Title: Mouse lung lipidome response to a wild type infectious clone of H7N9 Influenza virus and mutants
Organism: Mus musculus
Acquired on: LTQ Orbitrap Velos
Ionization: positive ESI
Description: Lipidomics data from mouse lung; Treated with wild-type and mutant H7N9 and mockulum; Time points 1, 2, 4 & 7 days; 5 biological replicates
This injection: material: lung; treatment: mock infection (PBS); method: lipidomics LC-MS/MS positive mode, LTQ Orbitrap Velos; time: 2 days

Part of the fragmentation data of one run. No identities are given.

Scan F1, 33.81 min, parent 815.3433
183.9991=0.093
194.9826=1.000
628.6420=0.034
629.5938=0.241
630.5887=0.643
796.7336=0.028
797.5980=0.052

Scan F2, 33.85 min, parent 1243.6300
509.4262=0.159
566.2906=0.159
621.4426=0.623
622.4266=1.000
623.3708=0.475
714.4692=0.103
888.7013=0.106
937.3829=0.118
1021.5618=0.100
1037.5112=0.198
1081.1965=0.120
1188.4498=0.158
1195.4302=0.185
1205.5518=0.203

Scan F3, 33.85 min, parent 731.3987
138.8924=0.020
184.0733=1.000
185.0771=0.076
219.1740=0.075
337.6837=0.022
338.2479=0.055
481.2809=0.335
541.8925=0.022
576.6756=0.027
650.9432=0.024
727.2319=0.024

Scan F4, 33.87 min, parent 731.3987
183.9120=0.309
481.2972=1.000
513.1255=0.056
521.3053=0.060
546.4842=0.119
590.4603=0.128
633.5208=0.086
646.2908=0.055
668.4860=0.068
669.4846=0.065
672.3291=0.067
686.2158=0.066
699.4838=0.137
713.4780=0.220

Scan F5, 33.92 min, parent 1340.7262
719.2471=0.823
720.3693=1.000
722.6576=0.039
865.6871=0.046
942.2769=0.061
1029.6891=0.033
1030.5502=0.079
1059.7894=0.052
1246.5840=0.044
1253.8829=0.044
1264.4014=0.062
1282.6968=0.117
1304.4631=0.088
1322.7292=0.055

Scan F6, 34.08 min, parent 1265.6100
643.3473=0.546
644.3314=1.000
645.3229=0.604

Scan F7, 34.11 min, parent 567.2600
216.1462=0.143
223.0513=0.170
224.0544=0.173
272.2099=0.191
273.2119=0.133
279.1145=0.161
280.1185=0.207
281.1217=0.168
337.1824=0.131
454.1245=0.121
455.1291=0.324
510.1891=0.229
511.1911=1.000
567.2540=0.875

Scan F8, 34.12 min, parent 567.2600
271.1250=0.036
272.1652=0.044
273.1921=0.048
281.0407=0.040
335.1476=0.046
336.1662=0.073
337.1439=0.079
454.1582=0.033
455.1583=0.045
509.2178=0.028
510.2305=0.250
511.2015=1.000
521.1956=0.063
522.1151=0.563

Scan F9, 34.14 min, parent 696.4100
511.3190=0.177
553.6831=0.051
597.4565=0.053
598.7371=0.118
621.2873=1.000
622.4296=0.139
623.3887=0.110
633.4609=0.123
636.4396=0.068
638.3315=0.052
640.4380=0.091
651.2805=0.133
678.5815=0.257
679.5275=0.138

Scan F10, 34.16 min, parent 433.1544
215.0608=0.065
223.0441=0.060
244.9295=0.097
279.0594=0.206
320.9609=0.276
322.8542=0.047
335.1483=0.049
377.0465=1.000
415.2582=0.021
433.1598=0.240

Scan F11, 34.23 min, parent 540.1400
196.8914=0.025
283.0173=0.027
435.2137=0.025
449.3846=0.030
455.3234=0.045
459.4013=0.028
477.3370=0.210
480.1462=0.039
494.3764=0.054
495.3231=0.159
496.1560=0.025
507.1637=0.102
522.2258=0.217
523.1490=1.000

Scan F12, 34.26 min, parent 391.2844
71.0891=0.149
113.0531=0.402
148.9486=0.990
166.9706=0.274
260.1332=0.027
261.0691=0.207
277.9767=0.025
279.0931=1.000
331.2524=0.020
373.3023=0.054

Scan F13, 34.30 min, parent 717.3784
346.2723=0.142
415.6772=0.220
481.3057=0.227
532.7456=0.153
576.5874=0.337
619.6543=0.882
646.8322=0.318
654.5739=0.208
657.7365=0.310
659.4130=0.293
661.1799=0.284
672.3397=0.138
699.4760=1.000
700.5282=0.643

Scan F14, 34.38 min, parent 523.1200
207.0692=0.067
223.0547=0.336
224.0475=0.166
225.0680=0.274
281.0610=0.643
282.0492=0.338
283.0437=0.939
297.0595=0.198
298.1756=0.127
299.0504=0.626
300.1662=0.125
301.1210=0.269
505.0777=1.000
506.3051=0.070

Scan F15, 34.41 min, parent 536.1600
147.0657=0.054
149.0450=0.643
167.0555=0.126
221.0845=0.138
223.0636=0.107
225.0426=0.046
239.0949=0.062
281.0515=0.775
299.0621=1.000
326.9660=0.062
341.0182=0.102
344.9766=0.287
359.0291=0.145
415.0371=0.354

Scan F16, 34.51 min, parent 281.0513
105.0997=0.095
127.1231=0.032
193.1156=0.061
197.1578=0.032
205.0539=0.035
206.1559=0.038
207.1609=0.048
221.1208=0.185
223.1404=0.087
235.2698=0.102
245.2862=0.194
263.1602=1.000
264.1134=0.052
264.9609=0.060

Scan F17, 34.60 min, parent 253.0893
141.0929=0.059
155.0489=0.056
169.1183=0.083
179.1189=0.068
193.1405=0.233
194.9937=0.821
197.1458=0.143
207.2212=0.129
211.0572=0.956
212.0042=0.036
217.2102=0.296
225.2048=0.098
235.2029=1.000
236.2197=0.079

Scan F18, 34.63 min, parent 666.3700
215.1433=0.028
223.0522=0.043
271.2065=0.063
279.1151=0.087
335.1776=0.093
433.1547=0.064
453.1235=0.089
509.1859=0.409
565.2493=0.123
621.3116=1.000

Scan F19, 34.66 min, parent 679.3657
184.0542=0.147
494.4365=0.118
581.5967=0.165
591.5861=0.112
603.4594=0.154
615.8971=0.121
619.4301=0.281
621.2223=0.386
633.7278=0.173
634.5598=0.259
635.1603=0.201
660.4837=0.336
661.4980=1.000
662.4402=0.174

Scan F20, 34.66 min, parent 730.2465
90.0525=0.049
149.0452=0.138
184.0735=1.000
223.0642=0.077
225.0430=0.079
281.0506=0.126
285.0106=0.193
299.0628=0.102
341.0178=0.204
355.0704=0.255
359.0289=0.156
362.1904=0.049
385.2062=0.045
404.9705=0.050

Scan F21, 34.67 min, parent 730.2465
206.9410=0.065
222.9782=0.172
280.9855=0.145
297.0105=0.161
314.9294=0.044
340.9588=0.061
355.0405=0.389
371.0286=0.622
429.0499=0.982
429.6697=0.038
445.0707=1.000
519.0938=0.105
651.2263=0.050
667.0712=0.440

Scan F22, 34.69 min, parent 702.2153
223.0584=0.224
281.0846=0.092
297.1156=0.142
355.0294=0.300
371.1415=0.569
429.0783=0.589
445.0844=1.000
463.0916=0.100
651.2159=0.102
665.6826=0.095
666.6621=0.220
667.2725=0.722
684.5020=0.243
685.5679=0.181

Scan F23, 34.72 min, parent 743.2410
256.2623=0.315
362.2609=0.428
429.7605=0.271
501.4947=0.244
602.6129=0.370
644.9433=0.411
645.7518=0.241
661.5919=0.487
669.4785=0.412
683.3752=1.000
685.4399=0.386
690.4763=0.320
698.3966=0.251
724.8174=0.575

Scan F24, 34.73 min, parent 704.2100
223.0532=0.111
225.0730=0.112
297.0765=0.172
357.1656=0.216
371.2065=0.128
373.1615=0.276
429.1629=0.276
431.1071=0.390
445.2285=0.361
446.1365=0.191
447.1576=0.533
653.1633=0.121
668.5306=0.239
669.2874=1.000

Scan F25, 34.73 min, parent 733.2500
184.0255=0.542
357.0503=0.301
358.0536=0.254
372.0958=0.440
373.1087=0.476
374.0742=0.388
430.1086=0.532
431.0970=0.814
432.0927=0.841
445.1083=0.255
446.1360=0.651
447.0995=0.845
448.1166=0.896
670.1007=1.000

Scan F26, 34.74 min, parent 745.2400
253.1279=0.310
370.0821=0.287
461.3251=0.269
487.3581=0.326
522.3448=0.274
575.6458=0.420
580.1570=0.338
647.5031=0.486
682.7239=0.270
685.5017=1.000
702.0093=0.317
710.1442=0.467
726.7421=0.405
727.6316=0.714

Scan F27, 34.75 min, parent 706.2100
184.0262=0.759
357.2736=0.206
359.0949=0.139
373.1379=0.212
430.2761=0.115
431.0908=0.157
432.0803=0.153
433.2002=0.282
447.2261=0.449
448.2367=0.249
449.1779=0.396
670.6425=0.166
671.2692=1.000
688.0877=0.126

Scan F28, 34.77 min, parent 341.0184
91.0576=0.011
324.9875=0.377
341.0185=1.000

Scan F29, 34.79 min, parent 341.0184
143.0656=0.034
193.1757=0.049
263.1499=0.045
267.1040=0.088
281.1538=0.122
283.2012=0.038
285.0690=0.063
295.2286=0.093
296.1854=0.047
305.2507=0.159
322.2804=0.105
323.2096=0.727
324.8782=1.000
325.9036=0.286

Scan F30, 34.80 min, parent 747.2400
184.0319=1.000
356.1018=0.135
450.1034=0.104
463.3777=0.099
465.4164=0.189
561.5802=0.097
603.7144=0.099
606.6379=0.112
649.6466=0.304
666.7532=0.096
687.8911=0.121
728.6932=0.425
729.6342=0.395
731.2083=0.186

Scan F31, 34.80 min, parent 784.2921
100.1124=1.000
120.9663=0.033
125.0007=0.023
146.9820=0.041
184.0735=0.961
185.0774=0.064
207.9982=0.207
577.5176=0.066
599.5062=0.038
748.4296=0.023

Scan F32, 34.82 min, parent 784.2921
184.1194=0.667
208.0186=0.251
364.3906=0.215
421.3126=0.127
429.1438=0.127
577.5822=0.199
599.5699=1.000
643.6754=0.236
697.6224=0.222
724.5392=0.418
725.6483=0.378
748.6138=0.196
765.7894=0.135
766.6211=0.213

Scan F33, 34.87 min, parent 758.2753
184.0080=0.987
221.0995=0.087
281.0137=0.931
341.0190=0.125
355.0928=0.225
429.1295=0.684
503.0792=1.000
573.6053=0.098
617.6263=0.128
660.5743=0.072
698.5591=0.364
699.5303=0.140
739.8357=0.120
740.5884=0.074

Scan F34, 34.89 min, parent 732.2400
222.9835=0.171
355.0441=0.204
356.1118=0.164
357.0721=0.286
371.1078=0.452
372.0721=0.222
373.0798=0.443
429.1001=0.359
430.1171=0.404
431.1292=0.947
445.1234=0.540
446.1111=0.297
447.1112=1.000
669.1671=0.840

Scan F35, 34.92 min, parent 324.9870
165.1748=0.096
181.0971=0.158
212.1152=0.082
233.1949=0.086
264.3314=0.099
279.2079=0.335
280.2610=0.111
281.1913=0.195
282.2739=0.091
283.1307=0.152
289.3517=0.352
306.2555=0.170
307.2347=1.000
308.1380=0.087

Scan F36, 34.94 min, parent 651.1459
221.0487=0.397
295.1389=0.393
341.3135=0.682
355.2002=0.575
369.3266=0.438
429.1244=0.651
489.0579=0.656
563.1894=0.388
591.2086=0.474
593.6245=0.394
595.2522=1.000
632.6815=0.595
633.4172=0.961
634.5764=0.375

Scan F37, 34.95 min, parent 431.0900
98.9844=0.191
149.0451=0.374
150.0442=0.035
151.0418=0.131
167.0555=0.080
208.9528=0.034
326.9843=0.070
341.0182=0.123
342.0184=0.094
343.0162=0.615
359.0291=0.176
360.0298=0.155
361.0267=1.000
431.0877=0.080

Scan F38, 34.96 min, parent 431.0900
318.9458=0.023
320.9703=0.055
341.0027=0.168
341.9935=0.172
342.9875=1.000
343.7127=0.057
360.9425=0.029

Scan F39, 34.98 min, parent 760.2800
184.0269=1.000
281.0910=0.292
282.0380=0.174
283.0968=0.141
355.0493=0.141
371.1140=0.129
429.1249=0.147
430.1115=0.145
431.1408=0.182
503.1413=0.157
504.1493=0.113
505.0905=0.262
575.6497=0.380
742.4950=0.320

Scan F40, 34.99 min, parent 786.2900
184.0561=0.393
208.1180=0.088
505.2887=0.099
600.6068=0.098
601.5604=1.000
613.0542=0.069
646.1925=0.072
669.1984=0.095
699.3813=0.123
726.5261=0.171
727.9862=0.099
728.6790=0.066
767.6985=0.109
768.6002=0.196

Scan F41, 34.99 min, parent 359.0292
173.0432=0.062
206.9847=0.063
249.7317=0.060
261.1809=0.060
268.9959=0.105
270.9933=0.088
287.0068=0.676
288.0074=0.285
289.0044=1.000
327.0249=0.061

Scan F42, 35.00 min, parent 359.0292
269.0527=0.446
270.1094=0.490
270.9287=1.000
289.0448=0.239
296.2309=0.133
301.1579=0.201
303.1536=0.182
313.3319=0.276
314.1931=0.652
340.6530=0.226
341.2625=0.494
342.1374=0.236
343.0299=0.275
349.8484=0.125

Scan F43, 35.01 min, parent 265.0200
123.1102=0.125
127.1568=0.061
137.0694=0.074
149.0439=0.127
151.1924=0.083
165.0810=0.103
169.1871=0.083
176.1966=0.060
177.1623=0.068
207.0807=0.086
219.2072=0.166
223.1551=0.157
229.2240=0.174
247.2239=1.000

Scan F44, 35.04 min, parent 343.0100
101.0872=0.068
147.0440=0.028
231.1292=0.041
240.1694=0.043
283.1108=0.028
286.2320=0.029
297.1276=0.123
298.3027=0.077
324.3167=0.036
325.2534=0.245
326.0028=0.264
326.8900=1.000
328.0104=0.389
328.7593=0.049

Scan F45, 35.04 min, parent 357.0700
115.0481=0.045
133.0106=0.025
245.1597=0.065
266.9294=0.238
267.9268=0.195
268.9224=1.000
269.9402=0.037
286.9358=0.075
312.1632=0.025
339.1384=0.044
341.0830=0.084
357.0742=0.125

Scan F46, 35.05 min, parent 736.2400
184.0055=0.906
373.1248=0.412
374.1158=0.317
375.0945=0.416
431.1474=0.360
432.1632=0.493
433.1600=0.658
434.1746=0.287
435.0849=0.398
447.1728=0.435
448.1620=0.444
449.1898=1.000
451.1604=0.338
673.1268=0.703

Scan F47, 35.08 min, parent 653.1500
221.0469=0.098
223.0388=0.096
281.1059=0.144
341.3126=0.107
355.1168=0.104
369.3698=0.145
415.0137=0.340
447.2796=0.220
468.3332=0.106
549.0815=0.094
597.3384=0.541
634.7235=0.135
635.5691=0.300
637.0731=1.000

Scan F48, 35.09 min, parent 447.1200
149.0230=0.067
149.0452=0.253
151.0420=0.108
167.0555=0.066
192.9740=0.043
324.9938=0.051
341.0173=0.115
342.0213=0.080
343.0157=0.626
359.0295=0.138
360.0311=0.135
361.0267=1.000
414.4236=0.042
431.0871=0.136

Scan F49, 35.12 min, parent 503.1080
147.0658=0.057
149.0451=1.000
167.0555=0.197
221.0845=0.208
239.0957=0.096
281.0516=0.578
299.0624=0.770
324.9886=0.028
326.9670=0.099
341.0188=0.096
344.9769=0.510
359.0299=0.208
415.0374=0.344
434.6516=0.024

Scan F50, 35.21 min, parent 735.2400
184.0135=1.000
357.0749=0.307
373.1112=0.438
374.1509=0.463
375.1603=0.262
431.1303=0.482
432.0549=0.675
433.1147=0.525
434.0266=0.432
447.0647=0.430
448.1422=0.830
449.1332=0.466
450.1565=0.484
672.1506=0.875

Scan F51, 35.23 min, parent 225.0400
105.0339=0.114
136.9280=0.073
178.0940=0.072
184.8898=0.109
207.0331=0.162
209.0287=1.000
211.0080=0.707
216.9778=0.083

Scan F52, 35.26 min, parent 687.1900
355.0841=0.360
356.0280=0.522
357.0464=0.175
358.0797=0.207
371.0348=0.444
372.0318=0.546
429.1104=0.270
430.0341=0.714
431.0526=0.819
432.0694=1.000
589.5814=0.168
651.4200=0.135
668.6155=0.128
669.6754=0.536

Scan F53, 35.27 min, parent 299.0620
199.1651=0.088
239.1870=0.109
253.2169=0.066
257.2250=0.055
263.1879=0.042
281.2059=0.280
282.1718=0.123
283.0782=1.000

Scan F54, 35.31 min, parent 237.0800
116.9685=0.578
134.9790=0.086
152.9897=0.023
195.0365=1.000
237.0816=0.254

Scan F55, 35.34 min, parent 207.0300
105.0108=0.078
123.1206=0.065
125.0922=0.109
133.1062=0.086
147.1465=0.134
165.0497=0.136
166.1249=0.206
189.2178=0.572
190.0841=0.061
191.8379=0.058
192.9447=1.000
193.8953=0.105
197.0458=0.083
203.9736=0.290

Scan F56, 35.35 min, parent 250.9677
117.1387=0.116
123.1015=0.107
145.0528=0.098
155.1957=0.059
175.1183=0.460
191.1813=0.087
193.1709=0.123
206.0918=0.044
209.1243=0.280
210.1087=0.104
215.2711=0.189
232.1683=0.104
233.1809=1.000
234.0998=0.054

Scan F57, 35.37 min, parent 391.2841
113.0624=0.363
148.9606=1.000
167.0056=0.186
261.1364=0.184
279.1083=0.996
373.2480=0.073

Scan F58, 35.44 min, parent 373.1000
241.0565=0.025
266.9977=0.039
267.9989=0.030
268.9962=0.124
278.7729=0.023
283.0503=0.036
283.2621=0.057
285.0103=0.253
286.0107=0.151
287.0070=1.000
301.0609=0.036
327.9572=0.025
341.0377=0.033
357.0678=0.672

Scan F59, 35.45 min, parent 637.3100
337.0236=0.021
393.0870=0.076
469.1171=0.022
525.1802=0.273
581.2432=1.000
637.3057=0.283

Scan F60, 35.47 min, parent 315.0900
95.0859=0.494
121.1012=0.524
139.1128=0.436
153.8040=0.417
157.0268=0.398
187.0748=1.000
187.1147=0.417
192.9696=0.511

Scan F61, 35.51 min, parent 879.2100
577.5102=0.093
594.2737=0.206
597.4983=0.160
619.5842=0.367
693.5415=0.167
694.6162=0.126
791.6013=1.000
792.6094=0.736
816.4996=0.164
818.7738=0.101
842.6254=0.092
843.7209=0.115
860.7599=0.108
861.6552=0.242

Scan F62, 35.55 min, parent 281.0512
105.0101=0.088
123.0363=0.231
149.1766=0.078
151.1372=0.085
163.1398=0.087
175.0434=0.089
179.0375=0.116
185.1364=0.101
221.1221=0.304
225.1792=0.068
236.1612=0.092
239.1770=0.124
245.2738=0.428
263.2877=1.000

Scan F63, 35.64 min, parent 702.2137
207.0717=0.082
223.0405=0.186
281.0203=0.205
297.0630=0.143
315.1276=0.074
355.0382=0.244
371.0619=0.561
429.1010=0.689
445.0728=0.983
462.9714=0.104
518.9769=0.126
651.2070=0.110
665.7240=0.105
667.0434=1.000

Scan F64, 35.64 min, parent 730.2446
207.0081=0.066
223.0226=0.188
281.0172=0.125
297.0483=0.142
314.9734=0.035
341.0612=0.052
355.0656=0.425
371.0675=0.575
429.0876=1.000
445.0797=0.948
462.9618=0.028
519.1195=0.120
651.1317=0.057
667.1130=0.450

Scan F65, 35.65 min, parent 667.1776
271.2061=0.036
279.1138=0.047
280.1166=0.036
335.1773=0.046
336.1819=0.058
433.1520=0.048
434.1575=0.031
453.1271=0.039
454.1262=0.057
509.1850=0.151
510.1877=0.299
566.2511=0.124
621.3112=0.072
622.3136=1.000

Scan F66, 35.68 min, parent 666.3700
215.1432=0.044
223.0520=0.079
271.2060=0.086
279.1147=0.134
335.1772=0.094
377.0911=0.027
433.1542=0.144
453.1228=0.154
509.1849=0.470
565.2488=0.076
621.3105=1.000

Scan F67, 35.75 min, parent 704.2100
222.9860=0.145
371.0957=0.192
372.0198=0.091
373.0988=0.180
429.0487=0.165
430.0629=0.100
431.1347=0.211
445.1046=0.290
446.0690=0.359
447.0309=0.532
653.1663=0.112
667.9085=0.124
669.2158=1.000
686.3279=0.097

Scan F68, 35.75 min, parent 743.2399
459.2127=0.444
475.2083=0.320
586.2922=0.238
659.4921=0.250
672.4780=0.350
681.7965=0.284
683.5437=0.593
684.5925=0.271
686.4633=0.236
699.3977=0.380
707.5802=0.402
710.1418=0.258
724.8134=0.456
725.7531=1.000

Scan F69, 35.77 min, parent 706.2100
184.1034=1.000
317.1833=0.062
372.0811=0.091
373.0457=0.093
432.0741=0.063
443.2805=0.052
447.2074=0.086
448.0475=0.132
449.1051=0.147
521.3680=0.091
648.6685=0.079
661.5498=0.158
671.1719=0.440
688.3175=0.080

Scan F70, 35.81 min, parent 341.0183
137.0767=0.119
241.1858=0.098
253.2373=0.111
267.1371=0.101
281.2281=0.486
285.2697=0.189
295.1978=0.200
296.1306=0.161
299.2893=0.301
305.2208=0.277
322.3459=0.336
323.2358=0.840
324.9488=1.000
326.0927=0.549

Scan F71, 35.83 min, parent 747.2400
184.0488=1.000
356.1241=0.064
372.0473=0.081
463.2617=0.315
562.5543=0.073
649.5610=0.376
660.1663=0.068
669.1377=0.065
684.6244=0.084
687.5372=0.066
702.1807=0.069
711.6487=0.114
729.1388=0.402
730.2487=0.096

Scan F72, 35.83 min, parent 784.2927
100.1123=0.162
120.9666=0.025
125.0002=0.027
146.9822=0.039
184.0735=1.000
185.0776=0.061
207.9983=0.219
577.5196=0.053
600.5100=0.021

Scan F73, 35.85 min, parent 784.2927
183.9492=0.284
207.9252=0.085
577.5524=0.187
599.5193=1.000
642.6293=0.054
643.6315=0.079
686.5485=0.076
697.5973=0.105
721.7513=0.039
723.7100=0.064
724.5748=0.167
725.6373=0.192
739.2476=0.074
766.6594=0.168

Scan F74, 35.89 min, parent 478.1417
123.0875=0.067
139.0793=0.040
211.1248=0.047
381.2885=0.089
397.3931=0.039
415.3365=0.084
418.3132=0.087
429.0788=0.050
433.2727=1.000
434.4443=0.063
442.4397=0.046
459.4741=0.069
460.4652=0.218
461.1776=0.304

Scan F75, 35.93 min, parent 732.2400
183.9907=0.473
355.0667=0.208
356.0387=0.197
357.0287=0.294
371.1485=0.356
372.1451=0.162
373.0609=0.447
429.0602=0.433
430.0013=0.359
431.0692=0.910
445.1828=0.386
446.0969=0.435
447.0757=0.954
669.0801=1.000

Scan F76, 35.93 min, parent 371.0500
116.9683=0.151
118.9840=0.020
159.0152=0.026
192.8977=0.024
195.0362=1.000
268.9504=0.082
285.0100=0.036
310.9976=0.095
314.1885=0.046
329.0082=0.111
353.0444=0.043
355.0705=0.043
371.0555=0.059

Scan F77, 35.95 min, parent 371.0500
128.9841=0.083
146.9983=0.077
194.9893=0.103
241.0992=0.067
259.1712=0.257
295.0376=0.069
311.0579=0.039
314.2088=0.179
315.1615=0.079
328.9614=0.513
353.1213=0.102
355.0713=1.000
356.0120=0.025

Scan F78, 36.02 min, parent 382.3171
103.0521=1.000
123.0879=0.030
175.0175=0.573
282.9835=0.045
309.3139=0.040
322.2268=0.056
323.9505=0.038
327.2180=0.029
335.1947=0.039
336.2819=0.033
337.1782=0.334
341.1487=0.039
364.0980=0.278
365.2310=0.149

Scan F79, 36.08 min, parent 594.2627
357.0580=0.056
399.0756=0.052
429.0600=0.153
447.0464=0.378
487.5006=0.029
489.0270=1.000
489.7235=0.057
549.3552=0.027
576.5079=0.035

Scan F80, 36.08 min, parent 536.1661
147.0656=0.035
149.0450=0.575
167.0555=0.120
221.0846=0.120
223.0636=0.113
225.0431=0.045
239.0946=0.053
281.0514=0.771
299.0621=1.000
326.9659=0.062
341.0182=0.112
344.9767=0.244
359.0289=0.146
415.0371=0.473

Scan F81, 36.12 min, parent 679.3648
429.1584=0.199
473.3893=0.193
491.2196=0.224
494.5637=0.201
507.3211=0.258
549.3365=0.158
603.6234=0.284
619.4474=0.322
621.2872=0.238
634.5013=0.281
635.4633=0.178
660.8181=0.245
661.5741=1.000
662.5685=0.501

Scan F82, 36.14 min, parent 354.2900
103.0728=1.000
175.0683=0.755
266.9773=0.287
309.2229=0.054
337.2664=0.338
339.0554=0.022

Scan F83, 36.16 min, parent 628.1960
223.1207=0.045
269.2438=0.114
341.3067=1.000
342.3916=0.323
355.2272=0.058
371.1761=0.125
395.3854=0.053
445.2316=0.057
565.4134=0.107
583.4760=0.084
593.2665=0.116
609.8874=0.049
610.6313=0.241
611.5391=0.090

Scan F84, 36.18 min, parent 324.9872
123.0622=0.073
155.1590=0.058
251.2886=0.071
253.0604=0.121
265.1805=0.191
267.1588=0.084
269.3099=0.062
279.1282=0.191
280.1780=0.101
289.2885=0.127
306.3701=0.167
307.3559=1.000
308.3364=0.100
309.1572=0.054

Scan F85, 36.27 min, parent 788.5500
95.0858=0.023
111.0437=0.026
184.0734=1.000
185.0765=0.029
299.2217=0.095
327.2533=0.122
485.3130=0.034
513.3420=0.035
603.5349=0.381

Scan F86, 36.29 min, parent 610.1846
149.0450=0.463
167.0555=0.103
221.0843=0.473
225.0432=0.071
239.0949=0.222
266.9993=0.147
281.0513=0.323
285.0099=1.000
299.0619=0.454
344.9765=0.182
355.0699=0.760
400.9850=0.277
415.0368=0.050
418.9960=0.146

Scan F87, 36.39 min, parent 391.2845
113.0793=0.396
148.9638=1.000
166.9488=0.219
261.0485=0.256
279.1239=0.972
279.9162=0.021
373.2722=0.073

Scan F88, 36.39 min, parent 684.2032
149.0452=0.311
167.0557=0.061
221.0849=0.364
225.0435=0.288
239.0953=0.176
281.0520=0.124
285.0102=0.208
299.0624=0.151
341.0188=0.592
355.0709=0.613
359.0295=1.000
400.9854=0.126
418.9988=0.069
429.0898=0.341

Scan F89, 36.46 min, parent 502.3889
281.0924=0.268
313.1260=0.317
341.0492=0.065
369.2451=0.105
370.2916=0.445
415.0429=0.106
421.3332=0.044
426.3254=1.000
439.2683=0.181
442.3279=0.058
455.4474=0.073
457.3122=0.121
484.3919=0.210
485.3846=0.266

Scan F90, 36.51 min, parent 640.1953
280.9964=1.000
297.0547=0.890
299.0587=0.361
355.1427=0.598
371.0344=0.841
373.2115=0.162
445.1043=0.258
503.1558=0.391
535.0837=0.572
582.3212=0.161
583.3304=0.320
595.0322=0.888
621.4835=0.168
622.3400=0.295

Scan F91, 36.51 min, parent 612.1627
149.0451=0.212
221.0844=0.252
223.0807=0.111
239.0950=0.147
281.0507=0.141
285.0099=0.275
286.0102=0.139
287.0068=0.190
299.0617=0.206
301.0586=0.153
355.0702=0.622
356.0708=0.325
357.0680=1.000
402.9835=0.115
